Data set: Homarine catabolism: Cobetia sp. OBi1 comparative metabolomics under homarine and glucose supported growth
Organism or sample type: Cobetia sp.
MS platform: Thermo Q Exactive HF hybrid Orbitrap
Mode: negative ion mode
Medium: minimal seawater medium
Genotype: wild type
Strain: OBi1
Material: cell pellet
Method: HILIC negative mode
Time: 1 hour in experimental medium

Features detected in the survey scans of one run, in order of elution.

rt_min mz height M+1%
9.34 146.071 4.1e4 -
9.34 173.082 4.0e4 -
9.34 80.024 3.5e4 -
9.34 192.805 3.2e4 -
9.34 348.870 3.2e4 -
9.36 175.072 5.0e4 -
9.36 196.057 4.8e4 -
9.36 409.986 4.2e4 -
9.37 287.036 4.5e4 -
9.37 96.722 3.6e4 -
9.37 150.886 3.1e4 -
9.39 170.996 3.6e4 -
9.39 319.241 3.2e4 -
9.39 224.007 3.0e4 -
9.40 96.921 1.4e5 -
9.40 257.939 6.8e4 -
9.40 217.036 6.6e4 -
9.40 283.069 3.9e4 -
9.42 197.051 2.4e5 -
9.42 117.066 1.9e5 -
9.42 285.038 1.1e5 -
9.42 108.901 1.1e5 -
9.42 115.087 7.8e4 -
9.42 160.074 7.4e4 -
9.42 172.007 4.7e4 -
9.43 178.040 9.4e4 -
9.43 520.074 3.4e4 -
9.45 249.062 2.3e5 11
9.45 110.898 6.8e4 -
9.46 217.014 2.3e5 -
9.46 96.921 1.6e5 -
9.46 96.951 9.3e4 -
9.46 201.022 4.7e4 -
9.46 97.975 3.9e4 -
9.46 236.987 3.6e4 -
9.46 183.999 3.5e4 -
9.48 251.077 2.7e5 -
9.48 199.025 1.3e5 -
9.48 103.998 8.0e4 -
9.48 84.019 5.5e4 -
9.49 114.935 2.2e5 -
9.49 141.097 6.9e4 -
9.49 204.062 5.8e4 -
9.49 227.048 5.1e4 -
9.49 108.019 4.7e4 -
9.49 141.501 4.7e4 -
9.49 98.947 3.7e4 -
9.51 132.056 2.5e5 -
9.51 82.971 2.1e5 -
9.51 250.049 1.8e5 -
9.51 63.991 7.3e4 -
9.51 143.073 7.0e4 -
9.51 140.633 4.8e4 -
9.51 180.037 4.7e4 -
9.51 249.055 4.4e4 -
9.51 363.088 4.2e4 -
9.51 149.046 3.0e4 -
9.52 61.001 1.3e5 -
9.52 133.051 1.1e5 -
9.52 93.020 1.0e5 -
9.52 90.009 6.3e4 -
9.52 191.989 4.9e4 -
9.52 112.922 4.3e4 -
9.52 95.985 4.0e4 -
9.52 252.081 3.5e4 -
9.56 207.051 1.5e5 -
9.56 96.921 1.4e5 -
9.56 356.983 9.0e4 -
9.56 160.841 4.6e4 -
9.57 167.020 2.1e5 -
9.57 361.091 1.2e5 -
9.57 252.942 8.9e4 -
9.57 62.984 4.6e4 -
9.59 330.481 7.5e4 -
9.59 299.986 7.0e4 -
9.59 176.952 6.5e4 -
9.59 331.480 6.2e4 -
9.59 355.984 5.5e4 -
9.59 305.977 5.3e4 -
9.59 227.050 3.9e4 -
9.59 327.486 3.6e4 -
9.60 254.939 4.4e4 -
9.60 80.024 3.4e4 -
9.62 199.970 9.2e4 -
9.62 458.996 5.3e4 -
9.62 411.983 5.2e4 -
9.62 513.995 3.6e4 -
9.63 225.017 1.7e5 -
9.63 303.980 1.3e5 -
9.63 250.976 1.1e5 -
9.63 329.483 8.5e4 -
9.63 178.949 7.8e4 -
9.63 466.983 6.7e4 -
9.63 252.973 5.3e4 -
9.63 517.990 3.8e4 -
9.63 116.024 3.4e4 -
9.63 118.000 3.3e4 -
9.63 191.056 3.2e4 -
9.65 108.919 1.7e5 -
9.65 114.935 1.7e5 -
9.65 462.990 1.5e5 -
9.65 460.993 1.1e5 -
9.65 464.986 1.0e5 -
9.65 407.989 5.8e4 -
9.65 515.993 5.0e4 -
9.65 268.902 4.6e4 -
9.65 217.119 4.4e4 -
9.65 358.980 4.0e4 -
9.66 123.948 3.0e5 -
9.66 144.969 3.0e5 -
9.66 106.922 1.8e5 -
9.66 91.966 1.2e5 -
9.66 246.982 1.1e5 -
9.66 127.942 1.0e5 -
9.66 328.484 8.9e4 -
9.66 354.986 7.1e4 -
9.66 409.986 7.0e4 -
9.66 357.982 4.6e4 -
9.66 146.966 3.9e4 -
9.66 291.210 3.2e4 -
9.66 435.489 3.2e4 -
9.68 110.916 5.2e4 -
9.71 96.921 1.3e5 -
9.71 122.035 5.0e4 -
9.71 96.722 4.2e4 -
9.73 112.984 2.1e5 -
9.73 198.954 1.1e5 -
9.73 128.009 4.3e4 -
9.73 162.838 4.1e4 -
9.74 110.925 3.9e4 -
9.76 257.925 4.9e4 -
9.78 136.862 2.7e5 -
9.79 130.888 1.6e5 -
9.81 138.859 6.1e4 -
9.81 97.216 5.1e4 -
9.81 169.097 4.3e4 -
9.83 99.969 2.1e5 -
9.83 258.921 1.6e5 -
9.83 96.921 1.4e5 -
9.83 100.970 1.4e5 -
9.83 245.114 8.9e4 -
9.83 98.984 3.3e4 -
9.84 130.995 1.5e5 -
9.84 128.891 1.5e5 -
9.84 329.923 1.2e5 -
9.84 314.906 1.2e5 -
9.84 311.912 1.0e5 -
9.84 96.986 8.3e4 -
9.84 132.885 8.2e4 -
9.84 227.023 7.4e4 -
9.84 313.909 7.0e4 -
9.84 349.017 5.8e4 -
9.84 426.994 4.7e4 -
9.84 150.886 3.9e4 -
9.84 155.910 3.6e4 -
9.86 128.998 2.1e5 -
9.86 223.029 1.8e5 -
9.86 96.952 5.8e4 -
9.86 131.956 5.4e4 -
9.86 377.086 5.2e4 -
9.86 152.883 4.2e4 -
9.86 162.842 4.0e4 -
9.88 225.026 2.0e5 -
9.88 116.071 1.8e5 -
9.88 113.060 8.2e4 -
9.88 152.995 6.0e4 -
9.88 177.033 5.6e4 -
9.88 279.035 5.0e4 -
9.88 289.909 4.7e4 -
9.88 433.103 4.1e4 -
9.88 171.077 3.9e4 -
9.88 390.886 3.9e4 -
9.88 164.839 3.8e4 -
9.88 188.092 3.5e4 -
9.88 171.006 3.4e4 -
9.89 305.045 2.3e5 -
9.89 303.002 1.6e5 -
9.89 115.039 1.2e5 -
9.89 173.081 9.6e4 -
9.89 212.928 8.7e4 -
9.89 336.899 7.0e4 -
9.89 242.103 5.9e4 -
9.89 197.808 4.8e4 -
9.89 129.055 4.3e4 -
9.89 358.998 4.1e4 -
9.89 195.811 4.0e4 -
9.89 300.979 4.0e4 -
9.89 491.094 3.8e4 -
9.89 123.008 3.5e4 -
9.89 76.958 3.1e4 -
9.91 211.931 1.5e5 17
9.91 287.912 8.6e4 -
9.91 74.961 8.2e4 -
9.91 173.828 7.9e4 -
9.91 304.999 5.4e4 -
9.93 288.909 2.8e5 -
9.93 114.935 1.6e5 -
9.93 419.008 8.2e4 -
9.93 170.833 4.9e4 -
9.93 360.961 4.7e4 -
